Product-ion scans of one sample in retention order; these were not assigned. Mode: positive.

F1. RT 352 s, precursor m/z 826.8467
strong (>30%): 196.0414 214.0614 389.2365 403.1272 532.3101 533.3151 534.3162 550.3301 551.3231 605.3726 648.3720 665.3755 810.4974 824.4418

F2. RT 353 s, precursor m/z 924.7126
strong (>30%): 922.0118 923.0090
medium (5-30%): 140.1040 158.1161 178.0293 196.0405 214.0538 224.0703 242.0875 243.0823 270.1623 589.2872 794.2147 867.2668

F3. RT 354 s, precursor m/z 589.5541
strong (>30%): 355.1595 356.1653 384.1757 441.2342 442.2207 442.2470
medium (5-30%): 296.1040 338.1646 350.1997 371.1581 461.3387 477.1089 493.5950 588.0209

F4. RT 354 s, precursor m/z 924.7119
strong (>30%): 196.0396 224.0724 242.0855 399.1546 587.2138 922.0139 923.0190
medium (5-30%): 140.1028 178.0277 188.0386 190.0162 214.0508 270.1662 864.2809

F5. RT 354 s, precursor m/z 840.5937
strong (>30%): 804.2335 806.2327
medium (5-30%): 219.0713 226.9482 403.1273 409.2175 424.0903 431.2665 590.2859 733.1788 761.2452 805.2426 807.2358 808.2352

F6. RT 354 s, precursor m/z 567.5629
strong (>30%): 150.0893 224.1256
medium (5-30%): 63.9106 131.0452 151.0740 151.0926 193.0820 225.1298 245.1147 246.1174 344.1869 521.2648 522.2614
weak (<5%): 227.0561

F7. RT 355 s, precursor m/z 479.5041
strong (>30%): 196.0454 242.0844 343.1955 399.0896 434.1213 464.1340
medium (5-30%): 185.1371 190.0150 209.9496 329.1744 344.1950 375.0293 435.1246 455.1118

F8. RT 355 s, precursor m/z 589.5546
strong (>30%): 236.1196 355.1648 384.1708 385.1756 441.2355 442.2401 443.2341
medium (5-30%): 124.1109 245.1123 265.0595 338.1737 371.1514 386.2011 454.1148

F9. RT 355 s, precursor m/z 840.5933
strong (>30%): 804.2363 805.2380 806.2314
medium (5-30%): 243.9393 354.0419 403.1235 424.0937 425.1076 426.0864 479.2901 597.0894 762.2388 807.2417 808.2269

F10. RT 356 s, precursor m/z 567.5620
strong (>30%): 131.0464 150.0893 224.1243
medium (5-30%): 132.0565 137.0280 150.1281 151.0916 193.0843 220.2569 225.1332 226.9535 245.1134 315.7935 521.2629

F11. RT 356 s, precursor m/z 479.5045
strong (>30%): 341.1844 343.1976 434.1207
medium (5-30%): 135.0600 196.0386 214.0448 243.1040 328.1716 342.1796 344.1969 345.2016 377.2908 435.1158 477.2868

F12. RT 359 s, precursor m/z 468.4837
strong (>30%): 48.0318 171.1128 223.0762 258.0603 265.0937 285.0505 389.2411 410.4500 412.2378 416.1333 420.1247 429.2124 438.1322 466.5284

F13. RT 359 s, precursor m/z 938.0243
strong (>30%): 479.2860 481.3009 482.3050
medium (5-30%): 465.0556 480.2899
weak (<5%): 431.8906 482.3865 486.2794 842.3273 861.2119 934.1487 934.2371 935.2924 936.2542

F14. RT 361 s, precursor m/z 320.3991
strong (>30%): 130.9068 135.0783 136.0745 157.0693 158.1585 193.0881 198.0410 209.0372 240.9875 242.2823 248.0709 251.1738 258.1465 276.9820

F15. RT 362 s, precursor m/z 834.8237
strong (>30%): 694.3204 695.3232
medium (5-30%): 156.1033 288.9370 405.1019 441.2362 552.2784 579.2479 598.2862 618.4249 626.8703 635.2026 697.3263 750.6630

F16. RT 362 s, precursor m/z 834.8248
strong (>30%): 694.3210 695.3273
medium (5-30%): 551.2630 566.8971 597.2724 599.2756 696.3271 702.8550 821.2156
weak (<5%): 239.1428 346.0269 552.2669 679.4150 711.4791

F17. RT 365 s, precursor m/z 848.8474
strong (>30%): 158.9572 220.9357 315.1349 353.1537 421.0823 571.2887 593.2759 609.3174 638.2985 708.3361 726.7474 763.4442 845.2075 846.1923

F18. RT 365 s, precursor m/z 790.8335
strong (>30%): 283.1647 401.2453 500.3199 544.3099 677.3848
medium (5-30%): 67.9096 226.9474 366.9413 384.2429 391.1303 553.5718 562.3179 629.3718 746.4595

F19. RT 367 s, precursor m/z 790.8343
strong (>30%): 544.3134
medium (5-30%): 384.2312 401.2408 488.2514 500.3232 501.3191 545.3132 546.3195 562.3191 563.3290 634.3645 677.3864 678.3916 746.4432

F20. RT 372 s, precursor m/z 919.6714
strong (>30%): 818.2464 819.2560 820.2548 821.2513 915.2487 916.2496 917.2488
medium (5-30%): 412.0768 431.1552 776.2610 822.2476 856.2269 880.2716 881.2744

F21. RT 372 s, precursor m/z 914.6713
strong (>30%): 818.2518 819.2565 820.2506
medium (5-30%): 410.0747 431.1608 774.2584 821.2548 855.2266 856.2316 878.2706 879.2738 880.2693 894.2631
weak (<5%): 854.2307

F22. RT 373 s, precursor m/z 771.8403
strong (>30%): 116.0696 162.1285 171.0546 259.1473 284.9012 288.1548 298.9372 333.2547 353.2054 410.9398 750.4797 768.4804 768.5383 769.4897

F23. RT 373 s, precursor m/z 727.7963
strong (>30%): 165.1114 259.9161 262.9241 314.1778 329.2374 400.8460 525.8928 531.7496 586.8890 591.5402 599.3427 641.3473 642.9860 724.4036

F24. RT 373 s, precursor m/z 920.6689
strong (>30%): 820.2507 821.2543 916.2476 917.2482 918.2449
medium (5-30%): 410.0829 412.0765 818.2531 819.2504 822.2491 878.2631 879.2795 880.2786 881.2804

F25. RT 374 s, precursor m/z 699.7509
strong (>30%): 164.1051 290.1363 417.2348 459.2418
medium (5-30%): 210.1489 291.1375 303.1317 345.1782 418.2409 428.2992 460.2455 542.3562 544.3405 572.3290

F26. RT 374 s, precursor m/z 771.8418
strong (>30%): 135.0984 226.9587 230.9269 233.8297 351.1851 362.9229 523.3223 555.3230 661.9330 698.8943 706.6642 711.3159 759.4070 768.5127

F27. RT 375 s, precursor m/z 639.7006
strong (>30%): 141.0696 143.1213 170.0879 189.1098 210.1596 226.9498 483.8402 500.8730 508.6559 513.2615 544.3308 566.8134 636.4084 637.3932

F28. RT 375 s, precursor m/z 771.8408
strong (>30%): 226.9489 232.8904 262.1922 292.2153 347.0805 367.1959 417.0488 522.3531 585.0634 644.7479 650.9671 655.1265 710.8064 768.5038

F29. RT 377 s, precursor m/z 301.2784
strong (>30%): 97.9109 107.9653 115.0900 134.1035 163.0292 205.0594 218.9465 220.9367 246.0837 258.2796 268.8584 279.9557 282.2794 297.0646

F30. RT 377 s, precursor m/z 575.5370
strong (>30%): 301.1388 321.1000 325.1549 340.8590 355.1537 367.2038 384.8510 388.4270 396.9357 499.0180 501.1093 508.0953 510.1336 519.4742

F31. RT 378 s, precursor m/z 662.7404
strong (>30%): 182.1511 383.2872
medium (5-30%): 183.1535 210.1509 211.1502 224.1657 226.9454 228.9538 291.2354 419.2991 454.1418 487.8534 538.8068 661.1523

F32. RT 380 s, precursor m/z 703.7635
strong (>30%): 427.2890 542.3568 700.4257
medium (5-30%): 202.0797 208.1308 281.1201 428.2968 430.2617 433.0549 448.2665 543.3557 545.3188 587.3473 701.4321

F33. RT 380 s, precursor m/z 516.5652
strong (>30%): 161.1342 237.1241 319.1879 341.8439 388.3051 420.1834 456.3044 458.0125 465.1773 472.3112 477.2059 496.8730 497.1569 514.3055

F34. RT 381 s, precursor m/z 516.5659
strong (>30%): 110.0593 117.0664 167.1039 224.9161 322.9672 351.1515 362.3354 383.1935 400.1410 413.2892 456.3136 457.3094 514.2672 514.3068

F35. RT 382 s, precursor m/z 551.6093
strong (>30%): 165.0397 214.9197 277.1900 301.9238 331.1680 349.8886 370.6929 375.1039 419.1685 428.2733 429.2718 482.7115 512.1351 549.3607

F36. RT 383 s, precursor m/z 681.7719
strong (>30%): 126.0918 180.0987 180.1375 181.1381 195.1825 206.1193 208.1325 211.1765 239.1723 301.1428 383.1990 405.3170 474.3350 678.4390

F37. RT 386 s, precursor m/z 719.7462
strong (>30%): 145.0558 212.1863 231.1415 252.1445 383.2050 420.2404 443.2669 444.2711 518.0098 558.3217 559.3282 634.3115 675.2008 717.3524

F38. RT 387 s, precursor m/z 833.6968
strong (>30%): 751.3872 769.3126 771.3125 831.3145
medium (5-30%): 226.9498 389.1779 403.2076 707.4005 708.3952 709.3826 752.3839 770.3173 772.3161 830.2073

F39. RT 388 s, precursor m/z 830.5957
strong (>30%): 707.3970 751.3866 769.3121 770.3135 771.3134 772.3115
medium (5-30%): 389.1722 403.2080 708.4008 709.3767 710.3884 752.3897 787.3237 790.3232

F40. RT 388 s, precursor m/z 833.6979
strong (>30%): 769.3128 771.3143 831.3149
medium (5-30%): 371.1653 389.1785 403.2081 707.3981 708.4046 709.3770 751.3898 752.3923 770.3163 772.3138 787.3097

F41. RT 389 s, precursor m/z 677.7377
strong (>30%): 126.0895 180.1373 208.1313 427.2917 428.2970 516.3368
medium (5-30%): 180.1000 211.1773 220.1661 239.1722 331.2021 405.3090 429.2986 517.3413

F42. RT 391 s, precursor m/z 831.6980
strong (>30%): 707.3980 751.3845 752.3925 769.3123 770.3205 771.3089 772.3177
medium (5-30%): 389.1801 403.2111 689.3810 709.3712 773.3181 788.3265 789.3101

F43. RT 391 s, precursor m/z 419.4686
strong (>30%): 99.0223 100.1131 112.1123 113.0179 115.9580 209.0502 243.0959 279.0038 293.1817 296.0163 298.9505 314.0926 339.0424 360.2058

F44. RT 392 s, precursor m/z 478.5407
strong (>30%): 182.9923 205.0533 301.1598 315.1650 329.1948 394.9633 405.2366 434.2582 436.2113 437.1011 446.1538 449.2791 450.2725
medium (5-30%): 448.2869

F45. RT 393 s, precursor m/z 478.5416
strong (>30%): 162.1257 393.1449 434.2588 435.2571 449.2882
medium (5-30%): 135.0496 199.1276 380.9917 394.1422 409.0415 420.2646 430.5241 458.3528 475.3318

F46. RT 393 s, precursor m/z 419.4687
strong (>30%): 100.1103 127.1429 171.0596 180.1022 189.0630 234.0728 264.9538 271.2153 289.2531 290.0048 333.1658 360.7120 378.2083 401.7223

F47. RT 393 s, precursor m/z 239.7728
strong (>30%): 143.0711 153.0250 173.0745 182.0837 189.0876 204.2080 217.1215 218.1329 225.1419
medium (5-30%): 137.0712 140.0927 157.0833 223.2034 230.0988

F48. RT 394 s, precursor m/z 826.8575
strong (>30%): 116.0724 270.2020 331.1439 359.1432 444.1945
medium (5-30%): 137.1314 182.0613 183.0623 333.1440 360.1458 361.1392 445.1928 513.2755 557.2722

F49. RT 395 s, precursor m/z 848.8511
strong (>30%): 694.3201 695.3251 696.3182
medium (5-30%): 226.9406 360.2133 362.9375 388.1518 389.1831 490.3435 551.2726 579.2509 632.1580 696.3812 799.7302

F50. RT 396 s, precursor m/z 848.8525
strong (>30%): 694.3242 695.3300
medium (5-30%): 551.2620 579.2604 696.3217 697.3223
weak (<5%): 218.9342 341.2367 552.2606 597.2679 598.2665 685.1219 735.0717 796.7279

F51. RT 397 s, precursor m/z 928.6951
strong (>30%): 832.2678 833.2694 834.2736 893.2896
medium (5-30%): 285.2701 424.0885 595.0901 763.2243 788.2685 818.5090 835.2694 868.2376 871.2285 892.2829

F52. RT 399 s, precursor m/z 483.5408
strong (>30%): 140.1446 180.0463 302.1553 340.6786 347.8889 354.0020 403.6673 433.2121 434.4554 440.0849 479.2029 480.3247 481.2601 481.3039

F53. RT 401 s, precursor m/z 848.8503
strong (>30%): 694.3162 785.3239 845.3234 846.3271 847.3253
medium (5-30%): 226.9454 400.2239 452.2663 551.2500 597.2721 708.3389 783.3220 784.3441 786.3348

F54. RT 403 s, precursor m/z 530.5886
strong (>30%): 410.2608 442.2929 443.2945
medium (5-30%): 161.1024 223.1320 384.2793 415.2706 429.2756 444.3008 457.3695 463.1965 481.9377 483.1837 505.6845

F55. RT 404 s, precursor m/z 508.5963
strong (>30%): 178.1225 476.3361 477.3383
medium (5-30%): 122.0578 134.1046 135.0797 161.0948 179.1077 196.1315 434.2401 444.3083 445.3109
weak (<5%): 164.8481 266.1735

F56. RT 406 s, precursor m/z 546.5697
strong (>30%): 135.0497 158.9592 205.9548 210.0469 226.9527 244.0898 259.0376 276.2952 436.1158 463.3463 488.2571 506.8395 544.3579 544.9246

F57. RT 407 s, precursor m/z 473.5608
strong (>30%): 140.1044 147.0877 149.0683 159.0745 177.0867 191.9961 220.9369 226.9794 333.1147 372.1994 398.2591 425.7316 470.2846 471.3010

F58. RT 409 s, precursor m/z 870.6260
strong (>30%): 774.2274 775.2278 776.2228 834.2542 835.2427
medium (5-30%): 394.0901 395.0884 396.0789 403.1219 565.0722 732.2371 777.2194 778.2224 836.2585

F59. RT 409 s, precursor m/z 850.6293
strong (>30%): 153.9966 166.0308 172.0043 337.0284 848.2403
medium (5-30%): 140.1045 184.0398 309.0359 338.0348 355.0337 356.0459 561.0667 563.0704 788.2315

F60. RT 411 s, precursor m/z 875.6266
strong (>30%): 775.2287 776.2225 872.2238 873.2223
medium (5-30%): 394.0862 395.0826 396.0747 774.2242 777.2254 778.2240 813.1978 836.2441 837.2440 871.2214

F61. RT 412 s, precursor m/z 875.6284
strong (>30%): 774.2202 775.2305 776.2275 777.2286 872.2227 873.2278
medium (5-30%): 395.0866 403.1248 778.2269 779.2155 834.2352 836.2509 837.2355 871.2317

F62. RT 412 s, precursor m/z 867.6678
strong (>30%): 774.2272 775.2260 776.2277
medium (5-30%): 359.1464 394.0829 403.1253 503.0762 616.3892 730.2339 777.2278 810.2090 832.3026 834.2502 835.2486

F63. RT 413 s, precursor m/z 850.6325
strong (>30%): 337.0266 785.3274 786.3245 847.3294 848.2388
medium (5-30%): 140.1039 166.0310 168.0281 355.0378 789.2117 790.2054 848.3259 848.4351 848.4579

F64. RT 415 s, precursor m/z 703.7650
strong (>30%): 427.2916 542.3561
medium (5-30%): 226.9481 228.9742 296.0913 305.1819 315.1653 379.1876 387.2621 409.8665 428.2944 429.2961 496.3666 543.3579

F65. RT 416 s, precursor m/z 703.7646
strong (>30%): 186.1195 427.2929 542.3580
medium (5-30%): 292.7487 332.2207 364.2118 383.3016 412.9537 428.2939 429.2965 445.2976 484.2766 638.2401 701.3654

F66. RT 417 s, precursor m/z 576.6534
strong (>30%): 306.2020 428.2767 429.2772 460.3018 461.3023 544.3605 545.3633
medium (5-30%): 258.1847 289.2017 307.2071 348.2101 400.2794 401.2868 416.3097

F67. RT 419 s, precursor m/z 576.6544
strong (>30%): 428.2753 544.3590
medium (5-30%): 252.1926 306.2025 348.2134 400.2795 416.3100 429.2789 430.2777 460.3011 461.3052 545.3621
weak (<5%): 307.2068 546.3654

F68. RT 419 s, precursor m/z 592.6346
strong (>30%): 160.1250 168.1028 210.1547 224.1659 247.1702 352.8639 381.9665 429.8094 448.2442 452.2679 482.8413 500.9426 528.8474 555.1336

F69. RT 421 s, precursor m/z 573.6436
strong (>30%): 428.2760 460.3022 544.3589
medium (5-30%): 252.1951 306.2024 348.2133 400.2801 416.3100 429.2791 461.3033 478.3152 545.3612
weak (<5%): 307.2030

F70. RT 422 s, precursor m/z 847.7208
strong (>30%): 783.3253 785.3253 845.3277
medium (5-30%): 389.1748 417.2205 703.4030 721.4156 723.3983 765.4066 766.4093 784.3307 786.3275 787.3295 803.3304

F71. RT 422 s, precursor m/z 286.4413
strong (>30%): 111.1113 113.0556 171.1423 173.0321 184.1240 185.1135 195.0988 199.1663 229.0924 235.2364 270.0623 284.2983 284.3236
medium (5-30%): 224.8973

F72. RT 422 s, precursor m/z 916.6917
strong (>30%): 421.1400 422.1148 424.1135 481.1630 551.0964 576.3806 784.3255 785.3150 821.2667 829.7941 845.3300 847.3256 848.3373 881.2822

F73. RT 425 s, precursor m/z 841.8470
strong (>30%): 721.4119 783.3279 785.3243
medium (5-30%): 386.6736 389.1755 439.2264 441.1429 703.4092 722.4198 723.3906 765.4044 766.4029 784.3295 801.3411

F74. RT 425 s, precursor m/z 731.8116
strong (>30%): 433.3466 455.3214 456.3293 570.3925 571.3895 728.4445
medium (5-30%): 213.1573 243.0948 261.1285 299.1350 590.2307 608.7675 616.5540 671.0520

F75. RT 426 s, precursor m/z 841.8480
strong (>30%): 226.9504 425.2162 439.1427 439.2248 703.3972 783.3323 784.3286 785.3348
medium (5-30%): 315.1888 421.1400 441.1481 667.3680 721.4137 765.4013

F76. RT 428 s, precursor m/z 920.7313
strong (>30%): 129.0004 219.1430 398.8831 413.9368 430.9281 464.9100 489.1578 535.9037 620.7971 713.8632 727.4786 820.2623 878.1624 917.4972

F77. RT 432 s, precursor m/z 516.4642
strong (>30%): 480.2488
medium (5-30%): 398.2464 481.2540 482.2445 483.2505
weak (<5%): 384.2491 400.2410

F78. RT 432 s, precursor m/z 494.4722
strong (>30%): 361.1672 363.1657
medium (5-30%): 139.0751 143.0661 165.0912 288.9198 325.1949 327.1868 362.1744 364.1683 365.1662 399.2494 425.8503 434.2235

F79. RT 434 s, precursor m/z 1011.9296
strong (>30%): 480.2480 516.2244 518.2242
medium (5-30%): 398.2460 420.2494 421.2291 422.2189 444.2671 481.2519 482.2472 483.2476 517.2306 519.2228 520.2200

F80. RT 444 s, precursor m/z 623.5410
strong (>30%): 99.0395 199.1237 216.9298 220.9402 302.1431 304.2357 361.1788 417.7981 424.8965 443.2435 547.2345 549.2405 563.2304 621.3005

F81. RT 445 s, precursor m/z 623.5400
strong (>30%): 226.1009 288.9211 301.1500 475.2447 490.2614 501.2281 502.2239 527.8486 545.2283 547.2374 549.2133 550.2062 560.8660 564.2296

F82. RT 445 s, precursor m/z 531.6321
strong (>30%): 135.0004 155.1111 156.1009 184.8912 226.9424 239.1307 247.1976 333.1495 392.8840 416.2766 444.9713 496.2825 498.2814 528.8273

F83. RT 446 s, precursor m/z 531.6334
strong (>30%): 132.9849 167.1104 223.1038 226.9452 258.9078 276.9751 288.9144 291.1155 376.2842 413.2956 414.2693 418.8778 430.9164 496.2813

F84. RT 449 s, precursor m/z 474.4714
strong (>30%): 438.2725 440.2695
medium (5-30%): 402.2924 439.2762
weak (<5%): 303.1089 364.4078 441.2778 471.2968

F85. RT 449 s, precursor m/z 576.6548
strong (>30%): 306.1977 428.2749 544.3582
medium (5-30%): 175.0766 226.9514 288.9166 316.1855 334.1962 431.2900 460.3129 461.3022 491.1384 497.2957 545.3608

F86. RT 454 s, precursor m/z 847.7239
strong (>30%): 783.3303 785.3248 845.3294
medium (5-30%): 403.1983 703.3996 721.4189 722.4176 723.3884 765.4066 766.4015 784.3309 786.3341 804.3370 844.5955

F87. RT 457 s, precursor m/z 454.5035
strong (>30%): 133.0998 174.0802 178.1200 185.0913 227.1252 235.1259 262.1807 384.2682 400.6559 413.1784 420.2336 422.2510 435.3448 452.2634

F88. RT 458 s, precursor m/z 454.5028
strong (>30%): 148.0367 284.9258 360.8079 384.2550 385.1133 385.2552 387.1581 399.2906 401.1545 422.2297 435.0124 444.8196 452.2674 452.3081

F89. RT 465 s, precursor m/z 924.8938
strong (>30%): 855.4681 856.4732 922.0062 923.0126
medium (5-30%): 226.9450 323.1472 439.2354 482.2784 590.1667 755.6114 837.7602 850.9948 857.4785 905.1138

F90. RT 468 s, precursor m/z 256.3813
strong (>30%): 137.0940 158.1519 169.1179 178.9871 186.1978 188.9994 210.9901 238.2457 240.1259 240.9375

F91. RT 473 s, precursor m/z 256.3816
strong (>30%): 113.0598 132.0347 137.0962 182.0883 193.2022 203.1026 204.8930 206.0338 211.2184 215.0411 215.9144 226.8767 232.9286 236.1312

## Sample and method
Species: Cyanobacteria
Mass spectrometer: maXis
Preparation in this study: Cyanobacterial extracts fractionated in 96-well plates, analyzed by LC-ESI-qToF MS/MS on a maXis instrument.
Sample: method: LC-ESI-qToF MS/MS, maXis
Study: Cyanobacteria
Accession: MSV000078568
